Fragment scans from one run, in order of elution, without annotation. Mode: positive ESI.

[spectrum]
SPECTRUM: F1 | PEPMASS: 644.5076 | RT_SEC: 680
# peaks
m/z 213.076: 100
m/z 535.321: 42
m/z 167.072: 36
m/z 195.069: 35
m/z 537.330: 30
m/z 216.918: 25
m/z 89.068: 24
m/z 361.028: 24
m/z 139.078: 23
m/z 193.054: 23
m/z 532.344: 23
m/z 418.225: 22
m/z 123.045: 22
m/z 424.214: 22
m/z 444.249: 21
m/z 170.972: 20
m/z 214.941: 20
m/z 262.270: 20
m/z 283.267: 20
m/z 291.917: 20
m/z 243.295: 20
m/z 231.091: 19
m/z 253.071: 19
m/z 255.092: 19
m/z 256.825: 19
m/z 395.204: 19
m/z 443.244: 19
m/z 139.082: 19
m/z 148.986: 18
m/z 207.070: 18
m/z 214.088: 18
m/z 343.210: 18
m/z 229.074: 18
m/z 243.940: 18
m/z 470.346: 18
m/z 153.093: 17

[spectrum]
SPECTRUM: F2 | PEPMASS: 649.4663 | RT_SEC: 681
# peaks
m/z 649.468: 100
m/z 647.450: 41
m/z 589.442: 22
m/z 535.327: 19
m/z 213.078: 17
m/z 537.341: 16
m/z 590.447: 12
m/z 195.067: 12
m/z 214.083: 10
m/z 477.320: 10
m/z 538.336: 8
m/z 167.075: 8
m/z 536.321: 7
m/z 425.217: 6
m/z 160.095: 6
m/z 121.072: 5
m/z 122.075: 5
m/z 169.092: 5
m/z 360.066: 5
m/z 517.147: 5
m/z 174.999: 5
m/z 647.085: 5
m/z 432.356: 5
m/z 135.076: 5
m/z 646.432: 5
m/z 333.195: 5
m/z 535.391: 5
m/z 493.417: 4
m/z 215.081: 4
m/z 376.951: 4
m/z 423.254: 4
m/z 252.272: 4
m/z 245.078: 4
m/z 521.228: 4
m/z 646.935: 4
m/z 615.290: 4

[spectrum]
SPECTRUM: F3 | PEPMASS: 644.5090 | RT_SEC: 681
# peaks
m/z 213.078: 100
m/z 391.282: 37
m/z 211.065: 26
m/z 231.085: 18
m/z 535.329: 18
m/z 176.068: 17
m/z 199.103: 16
m/z 372.165: 16
m/z 353.970: 16
m/z 128.967: 15
m/z 185.082: 15
m/z 509.230: 15
m/z 200.955: 15
m/z 264.820: 14
m/z 499.383: 14
m/z 181.051: 14
m/z 327.232: 14
m/z 117.094: 13
m/z 148.992: 13
m/z 315.053: 13
m/z 546.938: 13
m/z 641.952: 13
m/z 184.904: 13
m/z 641.409: 13
m/z 234.786: 13
m/z 254.842: 13
m/z 336.939: 13
m/z 598.390: 13
m/z 193.055: 12
m/z 555.530: 12
m/z 423.202: 12
m/z 476.021: 12
m/z 311.082: 12
m/z 359.037: 12
m/z 121.072: 12
m/z 312.142: 12

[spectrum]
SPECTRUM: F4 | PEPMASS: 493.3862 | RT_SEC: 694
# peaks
m/z 493.387: 100
m/z 381.261: 78
m/z 382.267: 19
m/z 251.131: 12
m/z 190.999: 12
m/z 162.999: 11
m/z 375.258: 11
m/z 96.925: 11
m/z 290.797: 10
m/z 90.984: 10
m/z 158.975: 9
m/z 125.087: 8
m/z 255.947: 8
m/z 288.946: 8
m/z 383.290: 8
m/z 359.214: 8
m/z 391.255: 8
m/z 455.375: 8
m/z 473.413: 8
m/z 319.794: 8
m/z 184.888: 8
m/z 323.198: 8
m/z 223.134: 7
m/z 174.053: 7
m/z 327.069: 7
m/z 162.019: 7
m/z 98.986: 7
m/z 343.826: 7
m/z 266.335: 7
m/z 380.765: 7
m/z 457.320: 7
m/z 217.080: 7
m/z 338.996: 7
m/z 478.456: 7
m/z 219.055: 7
m/z 263.156: 7

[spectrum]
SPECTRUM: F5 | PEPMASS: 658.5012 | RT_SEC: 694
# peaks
m/z 658.501: 100
m/z 656.488: 96
m/z 544.364: 26
m/z 546.377: 20
m/z 414.228: 19
m/z 225.076: 19
m/z 545.359: 15
m/z 184.893: 12
m/z 398.063: 12
m/z 198.088: 12
m/z 432.240: 12
m/z 293.172: 11
m/z 306.304: 11
m/z 133.090: 11
m/z 177.024: 11
m/z 87.055: 11
m/z 655.413: 11
m/z 547.384: 10
m/z 123.136: 10
m/z 184.979: 10
m/z 522.376: 10
m/z 148.994: 10
m/z 334.259: 10
m/z 148.095: 10
m/z 225.113: 10
m/z 477.333: 10
m/z 223.883: 9
m/z 120.993: 9
m/z 284.916: 9
m/z 288.156: 9
m/z 298.969: 9
m/z 387.223: 9
m/z 427.176: 9
m/z 601.438: 9
m/z 613.485: 9
m/z 331.115: 9

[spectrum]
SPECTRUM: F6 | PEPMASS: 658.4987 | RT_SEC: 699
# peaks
m/z 658.498: 100
m/z 546.374: 17
m/z 547.378: 10
m/z 656.487: 6
m/z 225.078: 5
m/z 434.247: 5
m/z 601.449: 4
m/z 655.339: 3
m/z 544.359: 3
m/z 218.928: 3
m/z 549.426: 3
m/z 288.150: 3
m/z 656.607: 3
m/z 490.306: 3
m/z 113.029: 3
m/z 215.118: 3
m/z 226.959: 3
m/z 489.317: 3
m/z 545.359: 3
m/z 109.112: 2
m/z 137.069: 2
m/z 547.438: 2
m/z 158.977: 2
m/z 435.249: 2
m/z 606.060: 2
m/z 469.750: 2
m/z 179.102: 2
m/z 383.265: 2
m/z 653.518: 2
m/z 231.295: 2
m/z 269.099: 2
m/z 470.302: 2
m/z 213.123: 2
m/z 367.141: 2
m/z 263.203: 2
m/z 309.273: 2

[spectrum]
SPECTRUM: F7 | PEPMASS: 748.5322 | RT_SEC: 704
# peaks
m/z 748.530: 100
m/z 688.512: 26
m/z 689.504: 24
m/z 667.525: 20
m/z 666.519: 18
m/z 746.525: 17
m/z 576.360: 16
m/z 205.107: 16
m/z 490.920: 16
m/z 124.091: 16
m/z 590.403: 16
m/z 376.993: 15
m/z 216.931: 15
m/z 475.309: 14
m/z 320.150: 14
m/z 619.381: 14
m/z 647.559: 14
m/z 493.319: 14
m/z 522.303: 14
m/z 228.084: 13
m/z 457.171: 13
m/z 275.120: 13
m/z 554.392: 13
m/z 233.180: 13
m/z 273.126: 13
m/z 337.344: 13
m/z 340.216: 13
m/z 360.236: 13
m/z 683.042: 13
m/z 275.005: 13
m/z 708.445: 13
m/z 164.934: 12
m/z 745.544: 12
m/z 165.126: 12
m/z 264.160: 12
m/z 61.025: 12

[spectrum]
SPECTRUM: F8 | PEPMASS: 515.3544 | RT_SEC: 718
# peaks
m/z 515.352: 100
m/z 336.800: 15
m/z 212.822: 13
m/z 360.164: 13
m/z 177.116: 12
m/z 397.790: 12
m/z 343.204: 11
m/z 176.062: 11
m/z 310.819: 11
m/z 200.153: 10
m/z 387.251: 10
m/z 381.794: 10
m/z 469.313: 10
m/z 283.301: 10
m/z 173.087: 9
m/z 185.894: 9
m/z 309.807: 9
m/z 124.122: 9
m/z 469.382: 9
m/z 371.237: 9
m/z 444.191: 9
m/z 512.496: 9
m/z 179.111: 8
m/z 489.802: 8
m/z 459.414: 8
m/z 513.408: 8
m/z 115.049: 8
m/z 509.539: 8
m/z 391.169: 7
m/z 379.254: 7
m/z 298.870: 7
m/z 399.230: 7
m/z 179.958: 6
m/z 473.396: 6
m/z 158.962: 6
m/z 459.307: 6

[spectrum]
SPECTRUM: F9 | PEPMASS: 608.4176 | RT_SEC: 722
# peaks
m/z 608.419: 100
m/z 186.121: 20
m/z 200.124: 17
m/z 282.316: 17
m/z 283.327: 12
m/z 605.426: 12
m/z 520.575: 11
m/z 605.382: 9
m/z 473.243: 9
m/z 258.158: 8
m/z 440.761: 8
m/z 521.580: 8
m/z 296.331: 8
m/z 452.287: 8
m/z 479.004: 8
m/z 390.186: 7
m/z 605.512: 7
m/z 175.137: 7
m/z 290.963: 7
m/z 203.127: 7
m/z 225.107: 7
m/z 500.995: 7
m/z 483.132: 7
m/z 606.484: 6
m/z 133.089: 6
m/z 341.177: 6
m/z 417.217: 6
m/z 216.918: 6
m/z 429.784: 6
m/z 538.245: 6
m/z 538.589: 6
m/z 124.095: 6
m/z 369.014: 6
m/z 226.957: 6
m/z 270.974: 6
m/z 343.229: 6

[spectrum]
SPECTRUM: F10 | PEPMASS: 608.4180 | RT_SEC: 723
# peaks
m/z 608.418: 100
m/z 282.313: 13
m/z 88.084: 6
m/z 588.891: 6
m/z 605.394: 5
m/z 336.231: 5
m/z 389.204: 5
m/z 274.952: 5
m/z 282.842: 5
m/z 210.082: 5
m/z 520.579: 5
m/z 270.968: 5
m/z 564.995: 5
m/z 477.365: 5
m/z 272.862: 5
m/z 272.180: 5
m/z 282.348: 5
m/z 461.200: 5
m/z 397.353: 4
m/z 141.099: 4
m/z 260.130: 4
m/z 324.962: 4
m/z 157.093: 4
m/z 310.061: 4
m/z 373.119: 4
m/z 216.926: 4
m/z 233.183: 4
m/z 240.256: 4
m/z 245.149: 4
m/z 346.869: 4
m/z 510.822: 4
m/z 537.461: 4
m/z 200.124: 4
m/z 226.256: 4
m/z 196.865: 4
m/z 329.153: 4

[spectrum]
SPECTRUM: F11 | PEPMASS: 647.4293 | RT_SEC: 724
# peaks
m/z 608.418: 100
m/z 647.435: 34
m/z 609.419: 26
m/z 191.915: 20
m/z 53.054: 19
m/z 348.192: 16
m/z 148.990: 16
m/z 178.120: 16
m/z 608.364: 16
m/z 280.267: 15
m/z 136.041: 15
m/z 191.029: 15
m/z 474.295: 14
m/z 218.164: 13
m/z 246.252: 13
m/z 275.097: 13
m/z 470.997: 13
m/z 601.446: 13
m/z 510.216: 12
m/z 588.544: 12
m/z 602.544: 12
m/z 368.384: 12
m/z 250.258: 11
m/z 443.377: 11
m/z 558.484: 11
m/z 610.431: 11
m/z 245.121: 11
m/z 411.225: 11
m/z 608.016: 11
m/z 140.079: 11
m/z 273.142: 11
m/z 184.984: 10
m/z 291.119: 10
m/z 341.236: 10
m/z 612.573: 10
m/z 338.143: 10

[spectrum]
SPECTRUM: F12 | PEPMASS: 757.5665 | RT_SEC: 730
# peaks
m/z 757.563: 100
m/z 645.435: 24
m/z 226.950: 24
m/z 184.077: 17
m/z 377.767: 15
m/z 448.864: 15
m/z 157.110: 14
m/z 229.144: 14
m/z 506.826: 13
m/z 146.981: 13
m/z 243.939: 13
m/z 267.081: 13
m/z 572.365: 13
m/z 642.402: 12
m/z 519.927: 12
m/z 611.913: 12
m/z 216.924: 11
m/z 346.043: 11
m/z 463.250: 11
m/z 316.213: 11
m/z 755.445: 11
m/z 262.195: 11
m/z 338.962: 11
m/z 261.118: 11
m/z 333.063: 10
m/z 432.230: 10
m/z 473.147: 10
m/z 215.177: 10
m/z 281.062: 10
m/z 546.995: 10
m/z 209.054: 10
m/z 261.220: 10
m/z 358.147: 10
m/z 303.224: 10
m/z 392.209: 10
m/z 371.132: 9

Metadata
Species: Mus musculus
Instrument: maXis
Study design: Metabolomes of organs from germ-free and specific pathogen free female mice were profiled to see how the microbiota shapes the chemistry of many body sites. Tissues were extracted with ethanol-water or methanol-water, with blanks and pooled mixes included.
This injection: method: extraction ethanol-water (9:1); C18 positive ESI; health: healthy; genotype: germ free; extract: ethanol-water (9:1); sex: female
Data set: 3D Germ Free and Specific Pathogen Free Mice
